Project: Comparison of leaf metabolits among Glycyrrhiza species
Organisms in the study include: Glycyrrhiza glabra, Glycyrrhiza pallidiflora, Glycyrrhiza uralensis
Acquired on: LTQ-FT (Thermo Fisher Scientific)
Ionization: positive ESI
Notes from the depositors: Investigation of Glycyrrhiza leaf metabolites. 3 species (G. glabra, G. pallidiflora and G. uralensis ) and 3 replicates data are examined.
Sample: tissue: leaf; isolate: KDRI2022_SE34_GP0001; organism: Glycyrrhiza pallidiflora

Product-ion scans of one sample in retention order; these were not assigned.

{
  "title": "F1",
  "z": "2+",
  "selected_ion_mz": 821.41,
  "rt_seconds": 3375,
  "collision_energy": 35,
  "mz_values": [396.19, 478.29, 583.40, 648.37, 668.52, 676.99, 682.51, 690.74, 701.90, 725.04, 733.63, 738.78, 739.44, 790.59, 798.81, 803.83, 804.61, 812.69, 813.51, 962.48, 1070.56, 1133.54, 1169.53, 1170.61, 1226.46, 1227.59, 1246.64, 1247.67],
  "intensity_values": [17, 20, 17, 21, 72, 23, 88, 18, 19, 35, 34, 27, 17, 16, 16, 27, 45, 100, 19, 15, 19, 42, 42, 22, 57, 30, 49, 30]
}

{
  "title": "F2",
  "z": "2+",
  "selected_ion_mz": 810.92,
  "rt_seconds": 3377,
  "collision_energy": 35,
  "mz_values": [308.21, 456.19, 538.38, 666.09, 666.94, 671.21, 679.84, 680.45, 722.41, 723.04, 727.63, 728.49, 736.39, 737.01, 788.32, 792.82, 793.65, 794.53, 801.64, 994.48, 995.52, 1065.54, 1066.54, 1136.65, 1164.55, 1165.57, 1221.56, 1222.66],
  "intensity_values": [4, 2, 2, 22, 2, 2, 43, 38, 14, 11, 8, 3, 100, 67, 28, 5, 13, 2, 4, 4, 2, 12, 8, 2, 27, 13, 9, 7]
}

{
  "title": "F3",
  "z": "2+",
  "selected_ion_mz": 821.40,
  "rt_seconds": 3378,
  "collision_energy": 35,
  "mz_values": [396.34, 478.25, 583.39, 648.33, 668.31, 669.04, 677.11, 680.34, 682.28, 682.95, 691.01, 702.08, 724.87, 738.87, 739.50, 799.27, 804.21, 805.02, 812.44, 813.06, 962.40, 1133.53, 1169.49, 1170.58, 1226.55, 1227.59, 1246.61, 1247.64],
  "intensity_values": [25, 38, 25, 29, 77, 28, 42, 26, 84, 51, 47, 37, 30, 43, 28, 37, 100, 37, 72, 91, 26, 59, 64, 37, 83, 38, 71, 33]
}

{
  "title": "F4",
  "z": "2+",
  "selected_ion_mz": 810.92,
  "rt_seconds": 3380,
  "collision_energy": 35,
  "mz_values": [308.22, 439.13, 456.27, 538.33, 666.09, 671.50, 680.08, 681.05, 722.62, 727.69, 728.58, 736.57, 737.43, 788.11, 788.98, 792.86, 793.47, 794.17, 801.77, 994.47, 995.46, 1065.56, 1066.50, 1164.53, 1165.57, 1166.55, 1221.53, 1222.54],
  "intensity_values": [2, 2, 2, 2, 15, 2, 51, 4, 14, 5, 2, 100, 9, 19, 2, 3, 6, 3, 5, 4, 2, 7, 3, 17, 10, 2, 7, 4]
}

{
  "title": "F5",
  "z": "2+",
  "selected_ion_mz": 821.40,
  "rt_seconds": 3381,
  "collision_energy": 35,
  "mz_values": [396.23, 478.27, 648.33, 668.52, 673.65, 677.03, 680.37, 682.53, 691.08, 693.40, 702.17, 725.09, 733.61, 739.08, 799.17, 804.25, 812.36, 813.12, 962.47, 1070.41, 1133.55, 1134.64, 1169.45, 1170.61, 1226.53, 1227.60, 1246.58, 1247.64],
  "intensity_values": [19, 26, 26, 71, 15, 27, 15, 100, 24, 16, 17, 27, 42, 57, 45, 78, 41, 93, 16, 18, 43, 19, 40, 16, 65, 26, 41, 24]
}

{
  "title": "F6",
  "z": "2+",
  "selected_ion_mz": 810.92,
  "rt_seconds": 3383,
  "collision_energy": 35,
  "mz_values": [308.26, 439.23, 456.21, 538.34, 666.04, 666.93, 679.81, 680.49, 722.40, 723.03, 727.72, 728.48, 736.38, 737.00, 788.12, 792.81, 793.45, 794.08, 801.69, 994.47, 995.52, 1065.49, 1066.49, 1164.52, 1165.55, 1166.53, 1221.55, 1222.58],
  "intensity_values": [4, 3, 2, 3, 22, 2, 49, 42, 13, 12, 8, 3, 100, 74, 31, 5, 10, 5, 5, 6, 3, 13, 6, 28, 13, 2, 12, 6]
}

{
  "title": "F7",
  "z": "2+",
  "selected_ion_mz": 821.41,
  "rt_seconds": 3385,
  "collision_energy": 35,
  "mz_values": [396.28, 421.25, 478.31, 648.40, 668.53, 677.04, 682.55, 690.84, 693.30, 725.11, 733.70, 739.01, 799.13, 803.84, 804.54, 812.72, 813.55, 962.53, 1059.53, 1133.51, 1134.67, 1141.44, 1169.57, 1170.61, 1226.55, 1227.58, 1246.65, 1247.51],
  "intensity_values": [11, 11, 22, 17, 65, 28, 74, 24, 12, 26, 29, 39, 25, 17, 53, 100, 15, 18, 12, 27, 18, 14, 37, 25, 49, 32, 43, 21]
}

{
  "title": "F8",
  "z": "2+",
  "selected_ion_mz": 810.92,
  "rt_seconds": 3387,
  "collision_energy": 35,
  "mz_values": [308.22, 439.16, 456.25, 538.28, 666.08, 680.05, 681.08, 722.67, 727.34, 728.07, 736.63, 780.32, 787.89, 788.50, 793.17, 794.04, 801.65, 994.49, 995.47, 1065.50, 1066.53, 1164.55, 1165.57, 1166.52, 1221.52, 1222.56, 1358.61],
  "intensity_values": [2, 1, 2, 2, 13, 46, 4, 13, 2, 4, 100, 2, 9, 8, 8, 2, 3, 4, 1, 7, 3, 15, 9, 1, 7, 4, 1]
}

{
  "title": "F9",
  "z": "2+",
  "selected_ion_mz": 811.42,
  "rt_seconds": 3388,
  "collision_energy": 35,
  "mz_values": [308.26, 439.24, 456.22, 665.89, 666.56, 679.87, 680.55, 722.67, 723.52, 727.73, 728.61, 736.66, 737.51, 788.21, 789.03, 793.24, 794.09, 802.14, 994.46, 995.51, 1065.51, 1066.53, 1164.50, 1165.55, 1166.56, 1221.58, 1222.58, 1223.58],
  "intensity_values": [2, 1, 2, 7, 9, 22, 39, 14, 3, 4, 3, 100, 15, 17, 4, 7, 5, 5, 3, 2, 7, 5, 13, 11, 4, 6, 5, 2]
}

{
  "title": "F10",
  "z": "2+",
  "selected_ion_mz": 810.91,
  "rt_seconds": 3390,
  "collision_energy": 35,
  "mz_values": [308.23, 439.21, 456.22, 538.30, 666.07, 671.26, 680.07, 681.00, 722.59, 727.71, 736.38, 736.99, 780.29, 787.89, 788.52, 793.22, 794.01, 801.69, 994.46, 995.51, 1065.48, 1066.49, 1136.50, 1164.52, 1165.55, 1166.58, 1221.52, 1222.59],
  "intensity_values": [3, 2, 3, 2, 21, 3, 79, 5, 22, 7, 100, 62, 2, 17, 14, 10, 5, 4, 6, 3, 12, 5, 2, 26, 13, 3, 10, 5]
}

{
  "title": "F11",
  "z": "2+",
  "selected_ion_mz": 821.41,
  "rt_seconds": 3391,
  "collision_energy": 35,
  "mz_values": [478.26, 583.39, 648.44, 660.07, 668.57, 673.88, 677.11, 682.51, 691.02, 693.58, 725.00, 733.61, 738.99, 799.10, 804.19, 804.93, 812.67, 962.49, 1059.55, 1070.47, 1133.53, 1134.62, 1169.68, 1170.62, 1226.48, 1227.54, 1246.55, 1247.58],
  "intensity_values": [24, 15, 18, 16, 73, 19, 21, 76, 25, 16, 29, 20, 42, 29, 61, 21, 100, 17, 16, 15, 32, 16, 39, 18, 46, 28, 43, 18]
}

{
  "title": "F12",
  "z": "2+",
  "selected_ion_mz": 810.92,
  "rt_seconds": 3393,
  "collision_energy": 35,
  "mz_values": [308.15, 439.20, 456.27, 609.24, 666.05, 666.93, 680.06, 680.92, 722.63, 723.45, 727.69, 728.46, 736.59, 737.52, 787.83, 788.51, 793.18, 794.06, 801.65, 994.46, 995.43, 1065.45, 1066.51, 1164.53, 1165.60, 1166.66, 1221.53, 1222.61],
  "intensity_values": [3, 2, 2, 1, 13, 2, 49, 5, 13, 2, 5, 2, 100, 5, 8, 12, 7, 3, 4, 4, 2, 7, 4, 17, 9, 2, 7, 5]
}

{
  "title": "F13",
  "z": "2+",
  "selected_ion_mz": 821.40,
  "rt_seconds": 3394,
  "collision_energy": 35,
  "mz_values": [396.21, 478.23, 583.34, 648.33, 668.61, 677.07, 682.43, 691.01, 701.98, 725.08, 733.60, 739.00, 798.90, 799.70, 804.21, 805.02, 812.73, 813.54, 962.47, 1070.47, 1133.52, 1134.54, 1169.46, 1170.69, 1226.54, 1227.58, 1246.64, 1247.66],
  "intensity_values": [13, 22, 14, 18, 59, 23, 82, 23, 12, 31, 25, 38, 12, 20, 54, 31, 100, 27, 16, 12, 27, 14, 34, 16, 39, 28, 27, 18]
}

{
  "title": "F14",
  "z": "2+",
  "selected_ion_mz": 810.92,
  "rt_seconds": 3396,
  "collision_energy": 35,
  "mz_values": [308.27, 439.31, 456.24, 538.36, 666.09, 671.31, 679.84, 680.44, 722.64, 723.44, 727.30, 728.04, 736.37, 737.00, 788.12, 788.95, 792.90, 793.59, 801.63, 994.42, 995.43, 1065.53, 1066.53, 1164.53, 1165.57, 1166.57, 1221.61, 1222.57],
  "intensity_values": [6, 3, 3, 3, 21, 3, 48, 39, 23, 3, 3, 7, 100, 73, 29, 3, 7, 10, 6, 7, 3, 14, 5, 28, 16, 3, 10, 6]
}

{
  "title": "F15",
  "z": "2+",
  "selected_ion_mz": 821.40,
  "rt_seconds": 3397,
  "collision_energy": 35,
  "mz_values": [396.23, 478.36, 648.50, 659.64, 668.30, 669.03, 676.87, 682.27, 682.89, 690.80, 702.18, 725.12, 733.95, 738.99, 747.55, 798.91, 804.11, 804.93, 812.72, 962.38, 1133.50, 1134.46, 1169.44, 1170.50, 1226.56, 1227.58, 1246.57, 1247.62],
  "intensity_values": [11, 17, 13, 12, 36, 19, 15, 43, 26, 15, 12, 18, 13, 39, 13, 17, 51, 18, 100, 14, 24, 15, 31, 17, 48, 18, 29, 15]
}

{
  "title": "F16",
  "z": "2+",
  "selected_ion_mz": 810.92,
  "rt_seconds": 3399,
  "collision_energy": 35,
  "mz_values": [308.23, 421.33, 439.22, 456.27, 538.30, 666.08, 667.01, 671.14, 679.88, 680.51, 722.63, 727.39, 728.10, 736.62, 780.45, 788.15, 788.94, 792.86, 793.61, 801.70, 994.53, 995.52, 1065.48, 1066.46, 1164.53, 1165.57, 1221.58, 1222.55],
  "intensity_values": [3, 1, 2, 2, 2, 13, 1, 1, 32, 20, 13, 2, 4, 100, 2, 16, 1, 4, 6, 4, 4, 1, 7, 3, 16, 10, 6, 4]
}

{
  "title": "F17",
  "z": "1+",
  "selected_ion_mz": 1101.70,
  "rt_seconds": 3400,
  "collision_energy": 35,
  "mz_values": [339.25, 372.25, 391.31, 485.33, 486.25, 504.29, 514.23, 536.37, 598.40, 607.28, 619.46, 632.37, 637.27, 647.41, 664.75, 665.35, 745.34, 834.35, 859.57, 875.44, 891.36, 892.46, 970.34, 988.56, 1042.82, 1043.45, 1073.46, 1083.59],
  "intensity_values": [6, 3, 2, 17, 9, 4, 3, 2, 2, 11, 2, 4, 2, 24, 5, 100, 2, 2, 2, 1, 6, 6, 5, 4, 2, 15, 3, 28]
}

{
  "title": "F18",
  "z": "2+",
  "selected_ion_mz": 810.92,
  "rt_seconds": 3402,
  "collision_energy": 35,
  "mz_values": [308.24, 439.30, 456.18, 538.43, 666.21, 680.04, 681.05, 722.63, 723.50, 727.62, 728.50, 736.38, 737.00, 780.30, 787.90, 788.62, 792.84, 793.54, 801.76, 994.45, 995.47, 1065.48, 1066.46, 1164.51, 1165.56, 1166.51, 1221.54, 1222.66],
  "intensity_values": [4, 4, 3, 3, 20, 84, 8, 26, 3, 8, 2, 100, 73, 2, 17, 15, 5, 11, 8, 7, 3, 10, 6, 26, 14, 3, 10, 7]
}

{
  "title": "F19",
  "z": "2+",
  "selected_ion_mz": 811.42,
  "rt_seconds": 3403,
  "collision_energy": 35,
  "mz_values": [308.17, 456.27, 666.19, 666.98, 671.64, 679.85, 680.50, 681.50, 722.77, 723.55, 727.76, 728.60, 736.71, 737.49, 788.24, 788.98, 793.24, 794.09, 801.78, 994.43, 995.44, 1065.52, 1066.52, 1164.55, 1165.58, 1166.55, 1221.62, 1222.56],
  "intensity_values": [2, 2, 13, 3, 2, 23, 36, 3, 14, 2, 4, 3, 100, 20, 18, 5, 6, 5, 5, 4, 3, 6, 6, 14, 13, 5, 6, 6]
}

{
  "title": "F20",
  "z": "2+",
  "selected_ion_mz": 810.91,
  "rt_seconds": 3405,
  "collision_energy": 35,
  "mz_values": [308.30, 439.23, 538.25, 666.09, 666.95, 671.27, 680.08, 680.94, 722.66, 727.71, 728.45, 736.36, 737.02, 788.13, 789.01, 793.18, 794.01, 801.47, 802.12, 994.40, 995.49, 1065.48, 1066.47, 1164.50, 1165.52, 1166.43, 1221.60, 1222.58],
  "intensity_values": [4, 3, 3, 23, 3, 3, 96, 7, 21, 6, 4, 100, 80, 27, 3, 17, 3, 4, 3, 7, 3, 13, 8, 31, 16, 3, 13, 8]
}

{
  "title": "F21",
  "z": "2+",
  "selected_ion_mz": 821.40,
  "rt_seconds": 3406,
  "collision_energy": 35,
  "mz_values": [396.23, 421.22, 478.24, 577.46, 648.39, 668.56, 676.96, 682.50, 691.03, 724.84, 733.53, 738.98, 747.48, 798.91, 799.57, 803.81, 804.55, 812.78, 962.48, 1059.54, 1133.50, 1134.65, 1169.46, 1170.50, 1226.53, 1227.54, 1246.59, 1247.61],
  "intensity_values": [13, 12, 22, 13, 16, 43, 16, 68, 21, 20, 32, 36, 16, 16, 15, 27, 50, 100, 15, 13, 26, 18, 37, 19, 41, 20, 37, 20]
}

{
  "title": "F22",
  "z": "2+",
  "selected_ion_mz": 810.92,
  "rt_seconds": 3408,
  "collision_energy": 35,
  "mz_values": [308.18, 456.15, 538.27, 665.79, 666.44, 671.17, 679.78, 680.46, 722.67, 727.55, 728.46, 736.57, 737.42, 788.06, 788.99, 793.21, 794.07, 801.73, 994.43, 995.53, 1065.50, 1066.52, 1164.52, 1165.57, 1166.57, 1221.52, 1222.63, 1223.54],
  "intensity_values": [3, 1, 2, 9, 6, 2, 33, 23, 15, 4, 3, 100, 7, 20, 2, 10, 3, 6, 3, 3, 7, 5, 18, 11, 2, 7, 4, 1]
}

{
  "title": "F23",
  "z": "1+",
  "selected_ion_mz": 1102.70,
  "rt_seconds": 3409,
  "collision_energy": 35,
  "mz_values": [339.25, 391.31, 392.19, 485.26, 486.34, 487.20, 505.29, 514.32, 515.15, 536.43, 598.35, 607.31, 608.26, 633.03, 647.31, 648.26, 665.31, 666.31, 746.45, 876.42, 892.27, 893.46, 971.57, 989.48, 1043.86, 1044.61, 1083.75, 1084.61],
  "intensity_values": [6, 5, 4, 26, 21, 4, 3, 4, 3, 3, 4, 10, 7, 7, 22, 24, 81, 100, 5, 3, 12, 5, 7, 7, 7, 25, 10, 44]
}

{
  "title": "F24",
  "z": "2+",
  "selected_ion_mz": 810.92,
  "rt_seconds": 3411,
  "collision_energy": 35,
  "mz_values": [308.18, 456.25, 538.38, 555.38, 666.07, 671.05, 679.86, 680.50, 722.64, 723.52, 727.68, 728.40, 736.57, 737.45, 788.12, 788.97, 793.20, 793.97, 801.63, 994.50, 995.47, 1065.49, 1066.56, 1164.53, 1165.55, 1166.57, 1221.60, 1222.63],
  "intensity_values": [3, 2, 1, 1, 15, 1, 31, 20, 14, 2, 5, 1, 100, 7, 19, 1, 8, 3, 3, 4, 2, 8, 4, 17, 9, 2, 7, 4]
}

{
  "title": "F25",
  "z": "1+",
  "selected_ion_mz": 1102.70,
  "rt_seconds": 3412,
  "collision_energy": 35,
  "mz_values": [339.30, 357.35, 485.30, 486.31, 487.30, 504.26, 505.21, 514.17, 536.44, 537.33, 599.44, 607.34, 608.39, 647.31, 648.38, 665.31, 666.37, 835.33, 860.23, 876.60, 892.48, 893.42, 971.12, 989.61, 1043.74, 1044.55, 1083.54, 1084.64],
  "intensity_values": [6, 4, 23, 19, 6, 6, 4, 5, 4, 6, 4, 11, 10, 19, 30, 98, 100, 4, 6, 4, 19, 7, 7, 4, 11, 24, 5, 50]
}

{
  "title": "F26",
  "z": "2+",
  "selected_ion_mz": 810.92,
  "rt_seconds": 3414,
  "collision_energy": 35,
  "mz_values": [308.19, 439.20, 456.25, 538.28, 666.09, 671.15, 679.81, 680.47, 722.68, 727.72, 728.51, 736.37, 737.01, 788.11, 788.95, 793.20, 793.96, 801.70, 994.51, 995.49, 1065.50, 1066.52, 1136.48, 1164.53, 1165.58, 1166.64, 1221.55, 1222.56],
  "intensity_values": [4, 2, 3, 2, 22, 3, 45, 42, 25, 7, 3, 100, 75, 27, 3, 14, 5, 6, 6, 3, 15, 6, 3, 26, 15, 3, 10, 8]
}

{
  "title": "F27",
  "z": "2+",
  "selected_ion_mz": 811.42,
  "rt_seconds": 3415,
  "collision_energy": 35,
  "mz_values": [308.18, 666.14, 667.01, 680.12, 680.97, 722.72, 723.53, 727.79, 728.68, 736.67, 737.52, 788.18, 788.97, 792.78, 793.66, 794.56, 801.48, 802.20, 994.49, 995.53, 1065.50, 1066.57, 1164.52, 1165.59, 1166.70, 1221.51, 1222.54, 1223.60],
  "intensity_values": [3, 14, 2, 46, 9, 15, 3, 5, 2, 100, 17, 16, 6, 2, 9, 2, 3, 5, 3, 2, 7, 5, 15, 13, 4, 6, 6, 2]
}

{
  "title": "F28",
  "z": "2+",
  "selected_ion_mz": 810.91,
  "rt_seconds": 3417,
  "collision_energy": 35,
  "mz_values": [308.17, 439.30, 538.36, 555.30, 609.50, 657.41, 666.08, 666.90, 679.82, 680.45, 722.63, 727.71, 728.44, 736.37, 736.97, 788.21, 793.25, 794.22, 801.73, 994.45, 995.53, 1065.42, 1066.52, 1164.51, 1165.54, 1166.43, 1221.64, 1222.66],
  "intensity_values": [4, 3, 4, 3, 3, 3, 22, 4, 50, 39, 23, 9, 4, 100, 71, 33, 14, 5, 7, 7, 4, 15, 5, 25, 16, 3, 13, 6]
}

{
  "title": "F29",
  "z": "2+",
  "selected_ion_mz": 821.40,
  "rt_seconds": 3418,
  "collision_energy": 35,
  "mz_values": [421.31, 478.27, 577.44, 648.30, 660.07, 668.48, 673.65, 677.08, 682.52, 690.77, 725.56, 730.47, 733.96, 738.91, 798.95, 804.22, 804.96, 812.74, 962.45, 1070.51, 1133.57, 1134.61, 1169.43, 1170.57, 1226.55, 1227.54, 1246.62, 1247.65],
  "intensity_values": [12, 18, 13, 17, 19, 53, 12, 40, 67, 15, 11, 13, 17, 35, 15, 43, 16, 100, 13, 13, 30, 11, 36, 17, 34, 18, 29, 14]
}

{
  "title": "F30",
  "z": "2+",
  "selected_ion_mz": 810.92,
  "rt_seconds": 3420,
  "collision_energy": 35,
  "mz_values": [308.19, 421.25, 439.09, 456.24, 538.34, 666.16, 666.94, 671.38, 679.84, 680.46, 722.68, 727.71, 736.38, 737.00, 788.08, 788.90, 793.17, 793.92, 801.68, 994.44, 995.48, 1065.50, 1066.52, 1164.55, 1165.56, 1166.66, 1221.54, 1222.53],
  "intensity_values": [4, 2, 4, 2, 3, 26, 3, 2, 49, 46, 28, 4, 100, 76, 26, 3, 12, 5, 4, 7, 3, 12, 7, 25, 17, 3, 10, 8]
}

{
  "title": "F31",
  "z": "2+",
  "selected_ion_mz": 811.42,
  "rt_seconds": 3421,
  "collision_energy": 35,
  "mz_values": [308.26, 456.27, 538.32, 666.20, 666.99, 671.54, 680.20, 680.97, 722.82, 723.50, 728.10, 736.72, 737.51, 787.94, 788.61, 793.64, 794.50, 802.02, 994.46, 995.54, 1065.55, 1066.52, 1164.54, 1165.54, 1166.51, 1221.59, 1222.59, 1223.65],
  "intensity_values": [2, 2, 2, 14, 5, 2, 48, 15, 12, 4, 5, 100, 31, 7, 17, 10, 3, 5, 3, 3, 6, 6, 12, 17, 5, 5, 7, 3]
}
